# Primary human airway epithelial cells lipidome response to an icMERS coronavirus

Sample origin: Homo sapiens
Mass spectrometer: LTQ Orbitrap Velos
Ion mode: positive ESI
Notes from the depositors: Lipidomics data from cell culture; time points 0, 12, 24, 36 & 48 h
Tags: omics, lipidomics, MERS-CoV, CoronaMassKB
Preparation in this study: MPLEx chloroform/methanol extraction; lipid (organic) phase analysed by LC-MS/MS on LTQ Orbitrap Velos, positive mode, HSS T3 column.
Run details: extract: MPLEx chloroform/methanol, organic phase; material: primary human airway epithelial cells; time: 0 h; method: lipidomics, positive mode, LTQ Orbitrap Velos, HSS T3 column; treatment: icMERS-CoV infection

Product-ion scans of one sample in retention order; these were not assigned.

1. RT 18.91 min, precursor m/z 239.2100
x: [89.064,109.108,111.063,124.097,133.047,138.115,139.104,140.123,142.103,163.169,164.153,165.122,166.132,167.165,169.194,177.142,178.134,179.148,181.163,182.158,183.229,193.191,196.149,197.042,203.121,211.224,221.168,222.156]
int: [20,17,14,115,42,81,99,38,17,23,61,18,69,81,35,23,27,44,70,256,15,43,124,37,26,13,999,252]

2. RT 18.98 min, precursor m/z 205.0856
x: [84.075,104.106,121.137,123.166,123.838,130.138,134.126,135.161,136.038,142.131,145.162,147.032,149.076,160.091,161.195,162.187,163.195,169.169,170.149,177.178,187.111,188.090,189.020,191.010]
int: [32,36,49,208,50,121,326,873,31,17,115,62,730,24,136,29,329,76,45,81,596,999,103,24]

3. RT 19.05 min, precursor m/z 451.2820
x: [133.141,177.113,203.164,257.314,265.300,283.203,287.183,301.275,321.328,325.212,329.388,335.225,339.299,361.394,363.405,377.414,379.415,391.380,393.359,395.267,405.359,407.367,409.431,410.406,415.434,419.352,433.330,434.289]
int: [75,65,23,109,30,241,21,88,47,32,26,20,999,24,94,31,22,113,91,64,32,47,36,22,115,30,991,57]

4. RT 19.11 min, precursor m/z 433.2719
x: [95.085,97.064,97.101,98.984,109.101,111.080,111.116,113.000,117.070,118.073,121.101,121.146,123.080,123.117,125.096,135.117,149.059,163.147,169.026,169.133,170.141,208.953,210.950,265.252,279.267,313.271,397.307,415.321]
int: [37,16,29,271,45,42,15,300,16,26,30,16,21,49,27,27,32,28,999,34,92,44,41,875,33,17,18,37]

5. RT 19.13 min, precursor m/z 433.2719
x: [112.969,168.982,187.043,208.800,247.234,265.224,275.218,279.186,293.148,307.113,313.306,321.069,322.997,331.276,335.174,349.190,363.250,373.285,377.083,387.234,389.353,397.255,414.144,415.297,416.353,424.933]
int: [81,740,11,12,106,999,10,30,20,24,11,66,16,11,23,35,34,19,30,15,15,24,11,206,44,16]

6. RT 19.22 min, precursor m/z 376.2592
x: [149.039,204.105,233.241,235.264,247.198,249.161,250.166,256.268,262.172,264.249,276.345,288.259,291.113,292.238,293.299,293.904,302.300,316.137,318.191,319.308,320.389,332.222,334.077,340.414,341.334,348.397,358.304,359.244]
int: [28,30,25,29,28,28,27,22,23,39,26,61,60,69,123,37,74,53,27,23,55,41,28,59,94,26,999,256]

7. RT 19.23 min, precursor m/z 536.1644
x: [149.045,167.055,184.073,221.084,223.063,225.042,239.095,281.051,283.030,297.083,299.061,326.964,341.017,344.976,355.070,359.028,403.326,415.036,503.107]
int: [483,180,14,95,93,34,56,577,11,12,999,33,64,209,22,158,14,464,34]

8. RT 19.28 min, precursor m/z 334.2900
x: [83.047,85.111,95.026,107.133,109.059,111.116,113.055,131.059,137.103,149.157,163.166,177.230,211.245,212.166,233.278,236.221,250.262,264.267,274.150,276.231,278.250,288.296,289.240,298.312,299.220,306.381,316.291,317.327]
int: [137,70,53,16,45,39,360,999,17,31,22,16,51,111,42,16,18,25,50,25,18,25,19,20,37,33,260,102]

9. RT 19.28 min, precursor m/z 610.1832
x: [149.045,167.055,184.073,221.084,225.042,239.094,266.999,268.977,281.050,285.009,299.061,344.976,355.069,359.028,373.080,400.984,415.035,418.994,463.299,489.056]
int: [165,59,32,268,24,159,13,16,111,281,216,48,999,16,17,88,90,82,16,23]

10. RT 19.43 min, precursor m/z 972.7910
x: [311.204,494.402,503.706,586.485,603.312,616.432,660.253,707.221,735.035,776.647,813.661,834.561,857.634,866.513,870.537,871.802,880.722,885.698,887.436,900.477,908.636,912.361,913.506,928.769,936.782,941.613,954.638,955.836]
int: [164,189,153,153,231,166,180,140,176,135,231,149,328,139,199,190,134,312,174,167,177,801,564,179,471,249,999,844]

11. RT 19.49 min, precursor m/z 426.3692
x: [111.084,240.154,300.370,307.250,313.380,318.237,323.333,326.876,338.261,342.200,345.328,353.274,366.113,367.257,368.323,369.206,370.285,380.302,381.355,385.835,387.466,390.430,391.301,394.383,408.325,409.316,417.028,417.918]
int: [25,22,57,74,21,26,23,199,29,28,38,26,137,45,75,58,32,34,64,22,26,63,65,21,480,999,26,375]

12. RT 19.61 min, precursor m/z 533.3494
x: [207.142,269.251,291.226,355.393,375.330,389.395,403.390,412.351,413.338,415.715,421.330,445.444,446.323,457.528,471.472,473.374,474.275,475.363,477.300,491.303,497.366,498.433,501.674,505.469,514.367,515.451,516.486,525.007]
int: [50,45,47,44,38,42,52,42,147,38,45,69,47,69,60,222,58,126,109,45,238,39,78,52,110,999,252,37]

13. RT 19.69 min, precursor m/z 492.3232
x: [103.860,116.107,156.068,164.185,165.795,179.982,184.073,185.076,268.880,358.433,360.276,360.702,363.169,449.195]
int: [50,100,55,55,51,103,999,212,45,57,70,58,156,207]

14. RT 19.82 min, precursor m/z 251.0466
x: [111.134,113.098,117.116,121.135,123.131,135.143,149.186,161.048,162.969,165.141,166.086,167.127,175.177,177.156,178.149,180.186,191.151,193.242,194.236,205.202,207.190,209.136,215.145,219.147,223.210,233.205,234.217,242.296]
int: [40,43,39,20,125,32,78,21,44,69,33,53,69,48,21,49,120,126,152,128,52,90,37,25,38,999,82,20]

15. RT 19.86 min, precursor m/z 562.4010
x: [282.330,300.334,334.052,362.986,365.242,421.316,446.124,457.311,461.297,474.432,475.382,479.827,487.978,499.320,500.475,502.468,503.321,504.421,505.367,509.256,516.612,517.525,526.323,527.426,543.600,544.412,545.449,554.010]
int: [112,179,51,84,77,79,58,51,83,62,268,59,87,64,81,111,250,214,66,66,90,63,162,183,208,792,999,61]

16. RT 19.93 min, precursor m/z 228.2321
x: [74.078,86.021,88.097,113.054,115.120,125.133,126.130,127.020,128.103,129.043,139.179,142.161,154.155,164.034,175.209,178.164,182.062,186.123,186.981,192.213,193.181,195.236,200.231,208.209,209.220,210.189,211.132,211.951]
int: [23,23,33,18,21,22,19,21,249,24,14,27,28,21,85,31,69,255,70,268,167,33,28,25,65,999,613,33]

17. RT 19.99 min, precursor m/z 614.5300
x: [133.039,140.089,177.030,309.206,327.190,348.327,363.290,371.226,389.327,397.306,415.292,460.447,475.433,476.403,501.498,502.451,503.443,542.612,596.677,597.492,599.567]
int: [10,40,16,13,10,10,25,13,13,10,806,104,256,29,88,999,117,23,28,226,28]

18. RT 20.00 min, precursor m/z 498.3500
x: [104.107,105.110,106.111,167.979,184.073,185.077,185.989,186.077,386.156,437.204,441.216,442.219,455.217,480.336]
int: [461,153,24,47,999,382,27,288,37,30,195,896,24,66]

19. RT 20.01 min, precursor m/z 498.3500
x: [104.069,105.073,184.014,184.999,186.020,441.220,442.235,478.471,479.378,480.368,481.259]
int: [75,31,229,100,71,125,106,42,383,999,32]

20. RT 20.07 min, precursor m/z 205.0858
x: [71.093,85.022,104.064,107.144,109.110,111.056,123.111,135.120,149.104,159.092,161.174,163.155,164.009,175.197,177.152,187.191,188.211,195.034]
int: [44,41,100,33,114,60,32,409,999,83,107,607,99,42,201,626,52,16]

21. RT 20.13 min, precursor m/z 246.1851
x: [55.973,72.094,136.006,149.072,158.140,162.088,164.043,165.144,167.114,169.188,171.152,172.163,175.186,176.159,183.228,185.169,186.147,188.163,190.214,200.234,202.106,211.054,217.044,228.183,229.091,231.209,236.208]
int: [22,45,82,34,26,56,34,109,26,55,131,104,98,47,21,29,259,75,95,38,63,123,47,999,926,213,96]

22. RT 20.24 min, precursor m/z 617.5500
x: [140.143,141.147,142.150,349.288,350.295,365.284,461.415,462.418,463.421,476.404,477.406,478.410,503.419,504.420,505.421,602.519,617.546]
int: [155,122,28,7,5,7,19,45,29,11,48,53,30,75,79,5,999]

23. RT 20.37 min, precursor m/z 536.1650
x: [149.045,167.055,184.073,221.084,223.063,225.042,239.094,281.050,283.030,297.082,299.061,326.964,341.017,344.976,355.070,359.028,415.036,503.107]
int: [474,180,11,106,95,39,59,563,10,18,999,30,67,207,22,145,451,27]

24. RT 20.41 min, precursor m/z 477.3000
x: [363.351,364.204,365.170,403.316,415.460,417.337,419.283,420.266,421.224,422.044,431.426,441.340,458.319,459.355,460.266]
int: [19,90,93,12,18,19,72,298,999,23,10,18,13,116,48]

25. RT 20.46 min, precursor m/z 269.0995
x: [83.114,97.124,111.151,121.149,125.135,127.103,135.180,137.129,141.138,149.077,153.189,155.164,165.207,167.193,177.213,193.189,195.216,199.235,209.209,210.208,211.157,219.220,223.241,227.208,233.203,241.280,251.220,252.270]
int: [27,51,49,32,31,59,42,40,28,89,30,52,46,32,56,72,30,31,71,42,59,42,44,45,487,37,999,43]

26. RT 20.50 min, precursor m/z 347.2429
x: [123.057,136.972,149.091,165.117,179.133,191.047,192.985,207.162,208.064,225.192,233.206,234.296,235.088,247.210,259.148,263.221,287.193,289.231,290.227,291.114,292.074,301.219,305.202,311.365,312.155,319.311,329.211,330.218]
int: [19,13,13,11,12,12,28,51,80,38,21,13,217,15,12,15,15,17,48,999,22,21,13,37,122,12,256,31]

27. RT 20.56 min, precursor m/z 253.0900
x: [59.073,113.135,123.105,137.088,138.107,139.109,140.132,141.144,151.167,153.102,154.112,155.098,165.205,169.154,178.200,179.201,180.151,181.164,193.192,195.074,196.142,207.250,210.255,211.092,217.228,225.233,235.185,236.165]
int: [91,39,40,43,454,98,164,65,67,238,58,66,39,51,115,38,677,348,56,297,493,91,55,109,66,37,999,326]

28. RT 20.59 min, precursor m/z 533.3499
x: [93.088,123.116,128.941,132.065,169.179,177.163,209.964,235.926,333.296,347.922,363.165,365.111,391.285,392.287,421.174,472.176,474.866,477.242,490.187,501.311]
int: [16,23,17,17,20,19,18,18,30,27,24,22,106,999,77,22,53,27,36,18]

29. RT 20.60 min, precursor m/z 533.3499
x: [364.405,371.324,391.406,392.332,393.307,413.226,419.485,420.400,421.412,445.170,456.240,458.356,471.464,472.509,473.413,475.411,477.251,487.469,489.520,491.297,497.534,501.260,515.425,516.458,524.954]
int: [13,15,98,999,23,12,10,11,22,15,11,12,10,37,45,18,78,20,32,16,26,16,191,35,13]

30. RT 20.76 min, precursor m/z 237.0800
x: [116.968,134.978,152.989,195.036,219.210,237.083]
int: [515,78,21,999,13,137]

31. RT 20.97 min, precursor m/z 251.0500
x: [111.114,117.124,125.079,135.118,137.100,139.167,141.127,151.156,153.138,154.159,163.157,175.193,176.147,177.200,178.103,179.148,180.167,181.116,189.227,191.239,193.178,194.199,195.225,205.191,209.185,215.263,223.258,233.239]
int: [66,80,76,30,54,74,36,69,45,558,84,104,24,76,46,99,44,50,30,92,163,133,59,66,81,77,59,999]

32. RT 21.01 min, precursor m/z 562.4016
x: [237.062,280.728,293.324,348.321,362.106,377.440,411.364,421.260,432.301,450.327,461.390,475.285,476.206,477.345,489.420,492.299,499.443,502.470,503.384,504.357,506.492,517.314,526.415,527.428,544.449,545.464,552.959,554.014]
int: [63,76,49,89,88,72,77,130,52,145,103,109,68,79,55,69,155,427,408,361,123,84,140,166,999,554,50,58]

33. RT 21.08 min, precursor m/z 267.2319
x: [95.086,97.101,109.101,111.117,113.060,121.101,123.080,123.117,137.096,137.132,141.091,151.112,151.148,155.106,161.132,163.148,165.127,165.164,179.143,183.138,193.159,197.153,210.185,211.169,221.226,231.211,249.221,267.229]
int: [303,96,227,84,394,58,96,346,65,654,329,127,245,82,98,67,343,136,334,999,130,104,110,55,189,218,904,827]

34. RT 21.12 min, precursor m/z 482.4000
x: [283.202,339.335,340.359,341.342,463.903,464.654,465.435,466.237]
int: [484,39,41,232,21,127,999,21]

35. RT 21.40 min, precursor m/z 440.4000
x: [179.157,180.190,204.137,205.126,258.250,313.292,367.335,368.372,369.338,370.364,380.281,382.325,384.375,385.319,386.443,387.349,404.402,405.334,420.499,422.371,423.352,431.879]
int: [23,18,11,11,11,10,55,16,274,12,23,11,13,65,48,724,66,15,35,999,175,14]

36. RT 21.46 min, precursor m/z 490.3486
x: [140.010,213.211,351.305,351.942,374.337,377.420,378.365,388.356,405.115,414.421,416.738,417.401,427.428,430.252,431.232,432.404,434.261,444.402,445.515,448.411,454.271,455.396,458.431,471.473,472.358,473.304,479.178,481.986]
int: [126,123,999,142,58,169,567,54,53,50,60,84,110,215,61,234,58,82,52,73,125,320,68,116,960,690,74,69]

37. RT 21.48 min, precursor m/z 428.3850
x: [128.951,269.225,270.211,273.294,285.223,287.102,288.238,296.328,298.326,299.237,309.264,310.281,314.350,319.024,341.000,351.260,358.786,365.427,368.309,370.329,371.212,382.327,383.353,392.285,393.329,398.360,410.332,411.347]
int: [39,131,171,32,139,42,37,31,41,39,999,42,88,222,740,60,41,99,81,116,46,79,133,61,69,34,599,713]

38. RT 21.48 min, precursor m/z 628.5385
x: [124.112,140.143,460.411,486.426,541.482,583.516,598.541,628.537]
int: [13,16,268,14,11,999,16,264]

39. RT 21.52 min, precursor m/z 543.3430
x: [185.141,283.279,321.301,342.860,364.274,371.241,379.358,411.403,416.351,425.453,453.671,458.389,467.344,469.268,481.275,482.264,483.214,485.306,499.353,500.304,507.485,508.441,524.496,525.406,526.328,527.112,534.280,535.001]
int: [54,171,61,69,61,108,57,77,60,66,85,77,65,94,118,112,152,276,88,87,116,130,117,999,598,70,168,59]

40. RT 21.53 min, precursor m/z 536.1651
x: [149.045,167.055,221.084,223.063,225.043,239.095,271.983,281.051,283.029,297.082,299.061,326.965,341.017,344.976,355.069,359.028,415.036,417.856,476.869,503.108]
int: [470,175,103,101,32,61,15,560,15,21,999,22,70,224,20,147,457,26,30,28]

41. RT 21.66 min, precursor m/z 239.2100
x: [97.132,124.049,125.059,133.039,137.109,138.090,139.142,140.130,151.113,155.130,163.139,164.199,166.199,167.163,177.137,178.200,179.144,180.102,181.132,182.134,183.182,196.234,197.134,203.227,221.192,222.165]
int: [11,143,47,64,15,80,124,33,16,13,12,84,67,106,24,26,30,15,34,320,14,114,31,33,999,286]

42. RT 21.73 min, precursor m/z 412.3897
x: [286.150,289.222,290.282,298.254,299.338,305.359,317.234,324.402,334.321,335.233,336.296,338.220,339.208,348.363,349.353,351.266,352.353,353.241,354.344,365.800,366.426,370.152,377.263,384.270,394.371,395.289,395.968,403.311]
int: [43,66,64,44,105,60,53,58,74,84,44,68,98,217,183,53,372,74,97,78,68,92,160,58,913,999,68,60]

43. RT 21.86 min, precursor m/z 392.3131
x: [148.973,164.056,178.129,192.160,206.196,220.123,221.148,222.158,233.158,238.143,248.241,249.188,250.141,261.194,262.158,263.067,264.145,276.185,278.278,279.142,280.092,290.210,332.295,347.342,373.402,374.323,375.247,392.316]
int: [21,23,27,52,22,135,255,98,29,69,20,30,449,55,539,23,68,128,20,27,45,55,23,120,20,999,153,119]

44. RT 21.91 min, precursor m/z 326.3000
x: [123.108,214.222,228.183,267.199,284.261,290.261,291.281,294.219,298.277,299.116,308.252,309.233]
int: [11,18,16,11,34,11,55,45,999,31,188,118]

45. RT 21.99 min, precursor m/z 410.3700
x: [210.023,224.197,235.236,238.191,280.184,288.234,292.228,298.297,308.314,310.247,334.186,336.393,347.204,348.307,350.292,351.238,352.295,353.188,365.435,366.335,367.255,369.225,374.424,375.420,382.328,391.370,392.320,393.293]
int: [48,35,31,27,67,24,25,27,24,29,31,29,24,28,468,80,780,48,61,43,27,309,137,83,35,60,999,398]

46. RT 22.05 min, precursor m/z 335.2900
x: [95.085,97.101,107.085,109.101,111.117,119.085,121.101,123.080,123.117,127.111,133.101,135.116,137.132,147.116,149.059,149.132,151.148,161.132,163.148,165.163,175.148,193.159,237.185,251.201,265.216,299.273,317.283,335.293]
int: [258,41,37,240,25,22,73,27,151,43,27,52,86,23,49,41,54,36,30,28,30,22,24,23,22,26,136,999]

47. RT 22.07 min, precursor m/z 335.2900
x: [81.059,109.126,123.033,137.143,149.100,151.123,165.167,179.161,191.177,193.217,207.220,209.160,223.109,233.205,235.294,237.210,251.157,265.167,275.162,277.239,279.216,289.316,291.289,299.241,300.280,307.314,317.266,318.265]
int: [60,84,135,66,78,68,80,74,47,73,62,48,58,47,41,59,79,64,42,44,79,92,54,172,38,66,999,75]

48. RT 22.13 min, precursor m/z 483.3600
x: [104.107,105.110,125.000,181.025,182.029,183.029,184.073,185.077,186.077,240.099,241.103,242.104,483.358]
int: [999,226,53,41,24,24,233,44,23,41,41,42,463]

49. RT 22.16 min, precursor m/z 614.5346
x: [140.110,348.268,356.122,357.137,358.181,359.088,363.362,389.393,415.243,460.471,468.481,475.427,476.453,501.484,502.442,503.410,504.040,511.969,529.397,542.589,555.327,556.519,571.536,578.610,596.448,597.461,598.381,599.671]
int: [47,12,12,35,46,25,14,13,124,100,20,298,60,100,999,182,21,14,14,20,13,16,12,11,94,157,12,43]

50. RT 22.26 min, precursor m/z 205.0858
x: [87.086,97.109,107.125,121.120,123.086,135.064,145.080,147.138,148.113,163.185,163.981,176.139,177.218,187.211,188.175]
int: [42,85,72,245,59,894,122,263,346,999,392,79,397,792,378]

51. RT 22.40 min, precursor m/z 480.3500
x: [104.029,124.995,180.966,184.009,209.128,240.069,255.242,297.265,339.256,367.450,388.431,395.289,417.337,419.498,420.439,421.333,422.347,424.674,434.535,435.382,444.525,445.445,461.385,462.324,463.304,464.107,472.121,480.351]
int: [167,21,93,33,7,165,11,8,370,10,8,12,13,20,12,30,21,9,12,16,11,10,58,634,354,10,17,999]
